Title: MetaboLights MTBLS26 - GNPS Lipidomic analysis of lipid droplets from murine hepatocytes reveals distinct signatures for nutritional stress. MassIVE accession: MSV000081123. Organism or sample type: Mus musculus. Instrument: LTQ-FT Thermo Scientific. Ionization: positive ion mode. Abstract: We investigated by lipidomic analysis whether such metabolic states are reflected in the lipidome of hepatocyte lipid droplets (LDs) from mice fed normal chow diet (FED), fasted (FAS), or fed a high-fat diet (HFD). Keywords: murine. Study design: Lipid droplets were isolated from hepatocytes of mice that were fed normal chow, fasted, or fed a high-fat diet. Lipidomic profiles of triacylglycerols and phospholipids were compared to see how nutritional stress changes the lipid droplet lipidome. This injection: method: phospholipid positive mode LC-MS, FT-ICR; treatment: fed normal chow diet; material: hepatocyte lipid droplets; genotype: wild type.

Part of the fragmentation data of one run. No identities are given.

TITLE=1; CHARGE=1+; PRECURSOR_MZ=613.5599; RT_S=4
| m/z | int |
| :-: | :-: |
| 596.6409 | 0.076 |
| 596.1370 | 0.073 |
| 578.5757 | 0.328 |
| 566.7767 | 0.057 |
| 545.7830 | 0.041 |
| 544.9486 | 0.168 |
| 491.1396 | 0.048 |
| 476.8646 | 0.050 |
| 452.3167 | 0.131 |
| 424.6844 | 0.065 |
| 405.0397 | 0.038 |
| 358.0361 | 0.928 |
| 356.9803 | 1.000 |
| 356.0203 | 0.749 |
| 355.1550 | 0.357 |
| 341.2141 | 0.139 |
| 340.3142 | 0.205 |
| 313.2733 | 0.194 |
| 284.0365 | 0.039 |
| 269.0384 | 0.050 |
| 223.2315 | 0.044 |
| 221.0126 | 0.248 |
$$$$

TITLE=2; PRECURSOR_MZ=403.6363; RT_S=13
| m/z | int |
| :-: | :-: |
| 386.4546 | 0.040 |
| 385.8573 | 1.000 |
| 384.9480 | 0.621 |
| 372.7273 | 0.040 |
| 367.9558 | 0.345 |
| 366.4039 | 0.096 |
| 365.3178 | 0.058 |
| 362.1818 | 0.042 |
| 357.3423 | 0.195 |
| 350.7552 | 0.275 |
| 345.2174 | 0.075 |
| 343.9091 | 0.051 |
| 343.3636 | 0.030 |
| 329.1324 | 0.073 |
| 319.1399 | 0.089 |
| 312.2727 | 0.036 |
| 221.1267 | 0.094 |
| 148.9567 | 0.106 |
$$$$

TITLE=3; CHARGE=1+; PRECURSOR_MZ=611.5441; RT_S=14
| m/z | int |
| :-: | :-: |
| 594.2896 | 0.050 |
| 593.6751 | 0.041 |
| 593.0073 | 0.042 |
| 577.7702 | 0.050 |
| 576.4475 | 0.083 |
| 356.0105 | 1.000 |
| 355.0089 | 0.584 |
| 313.2601 | 0.033 |
| 282.1235 | 0.043 |
| 281.0844 | 0.069 |
| 268.0893 | 0.043 |
| 266.9745 | 0.109 |
| 222.1747 | 0.041 |
| 221.1847 | 0.036 |
$$$$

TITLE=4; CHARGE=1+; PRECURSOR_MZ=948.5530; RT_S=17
| m/z | int |
| :-: | :-: |
| 931.1938 | 0.036 |
| 930.4316 | 0.155 |
| 916.4235 | 0.849 |
| 898.5129 | 0.090 |
| 879.8981 | 0.039 |
| 874.3655 | 0.043 |
| 815.0851 | 0.037 |
| 804.3101 | 0.204 |
| 786.3962 | 0.207 |
| 772.3127 | 1.000 |
| 771.7924 | 0.072 |
| 754.1913 | 0.465 |
| 409.1747 | 0.034 |
| 407.1045 | 0.102 |
| 318.1826 | 0.119 |
| 275.8963 | 0.030 |
$$$$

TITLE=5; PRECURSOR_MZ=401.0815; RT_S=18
| m/z | int |
| :-: | :-: |
| 384.0861 | 0.057 |
| 383.1380 | 0.140 |
| 382.3210 | 0.046 |
| 364.9219 | 0.040 |
| 343.0718 | 0.059 |
| 341.0830 | 0.037 |
| 332.7672 | 0.746 |
| 326.9788 | 0.032 |
| 316.7797 | 0.250 |
| 264.9536 | 0.165 |
| 250.8934 | 0.090 |
| 248.8731 | 1.000 |
$$$$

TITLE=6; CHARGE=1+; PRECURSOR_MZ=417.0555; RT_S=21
| m/z | int |
| :-: | :-: |
| 408.9026 | 0.041 |
| 400.0027 | 0.321 |
| 399.1264 | 0.452 |
| 398.2864 | 0.212 |
| 384.2637 | 0.044 |
| 372.2431 | 0.128 |
| 371.2014 | 1.000 |
| 353.1191 | 0.095 |
| 340.9427 | 0.070 |
| 328.9168 | 0.145 |
| 328.1323 | 0.139 |
| 327.0948 | 0.044 |
| 283.2141 | 0.064 |
| 280.1081 | 0.042 |
| 244.0907 | 0.037 |
| 221.1348 | 0.057 |
| 216.1985 | 0.185 |
| 202.0589 | 0.075 |
| 178.2197 | 0.107 |
| 133.1346 | 0.105 |
$$$$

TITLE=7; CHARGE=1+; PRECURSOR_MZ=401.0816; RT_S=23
| m/z | int |
| :-: | :-: |
| 392.6903 | 0.382 |
| 384.1465 | 0.296 |
| 383.1904 | 1.000 |
| 382.2466 | 0.410 |
| 369.1556 | 0.119 |
| 368.3918 | 0.040 |
| 365.1948 | 0.180 |
| 356.1144 | 0.079 |
| 355.3109 | 0.107 |
| 343.1106 | 0.055 |
| 342.1475 | 0.041 |
| 341.1184 | 0.104 |
| 338.0678 | 0.093 |
| 313.2870 | 0.046 |
| 311.0764 | 0.047 |
| 299.2970 | 0.093 |
| 294.2163 | 0.043 |
| 287.1396 | 0.062 |
| 265.1665 | 0.065 |
| 255.0907 | 0.069 |
| 229.1740 | 0.099 |
| 225.1705 | 0.051 |
$$$$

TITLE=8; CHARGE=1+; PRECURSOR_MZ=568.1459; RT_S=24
| m/z | int |
| :-: | :-: |
| 551.2768 | 0.097 |
| 550.3538 | 0.770 |
| 549.3370 | 1.000 |
| 536.6269 | 0.153 |
| 535.1937 | 0.096 |
| 532.9940 | 0.120 |
| 532.3246 | 0.073 |
| 518.6878 | 0.064 |
| 509.3652 | 0.081 |
| 508.7255 | 0.081 |
| 506.9930 | 0.174 |
| 485.3970 | 0.081 |
| 480.9583 | 0.085 |
| 399.2807 | 0.200 |
| 396.2235 | 0.068 |
| 382.4082 | 0.066 |
| 371.3583 | 0.112 |
| 368.3828 | 0.156 |
| 364.3149 | 0.065 |
| 323.3695 | 0.209 |
| 269.3243 | 0.076 |
| 184.0736 | 0.141 |
$$$$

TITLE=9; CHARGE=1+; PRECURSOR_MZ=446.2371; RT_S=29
| m/z | int |
| :-: | :-: |
| 430.0925 | 1.000 |
| 429.1122 | 0.121 |
| 428.3364 | 0.089 |
| 411.3026 | 0.056 |
| 387.1984 | 0.066 |
| 383.2108 | 0.055 |
| 342.0642 | 0.104 |
| 341.1664 | 0.036 |
| 327.2675 | 0.033 |
$$$$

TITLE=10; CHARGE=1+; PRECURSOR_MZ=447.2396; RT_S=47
| m/z | int |
| :-: | :-: |
| 438.6815 | 0.256 |
| 430.9307 | 1.000 |
| 430.0996 | 0.150 |
| 429.0701 | 0.283 |
| 411.2133 | 0.046 |
| 388.0959 | 0.052 |
| 343.0591 | 0.055 |
$$$$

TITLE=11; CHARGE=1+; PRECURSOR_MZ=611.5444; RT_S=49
| m/z | int |
| :-: | :-: |
| 594.3646 | 0.071 |
| 593.5404 | 0.078 |
| 577.9457 | 0.050 |
| 576.3577 | 0.066 |
| 371.9356 | 0.088 |
| 356.0142 | 1.000 |
| 355.0053 | 0.602 |
| 338.3027 | 0.044 |
| 313.1126 | 0.031 |
| 282.1003 | 0.109 |
| 281.1371 | 0.056 |
| 268.0640 | 0.043 |
| 266.9524 | 0.087 |
| 222.1472 | 0.032 |
| 221.1558 | 0.061 |
$$$$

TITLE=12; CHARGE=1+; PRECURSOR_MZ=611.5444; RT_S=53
| m/z | int |
| :-: | :-: |
| 593.6573 | 0.091 |
| 576.4458 | 0.064 |
| 372.0068 | 0.058 |
| 355.9734 | 1.000 |
| 354.9706 | 0.743 |
| 314.2628 | 0.032 |
| 313.1624 | 0.032 |
| 282.1223 | 0.045 |
| 281.1318 | 0.061 |
| 268.0012 | 0.052 |
| 267.0418 | 0.103 |
$$$$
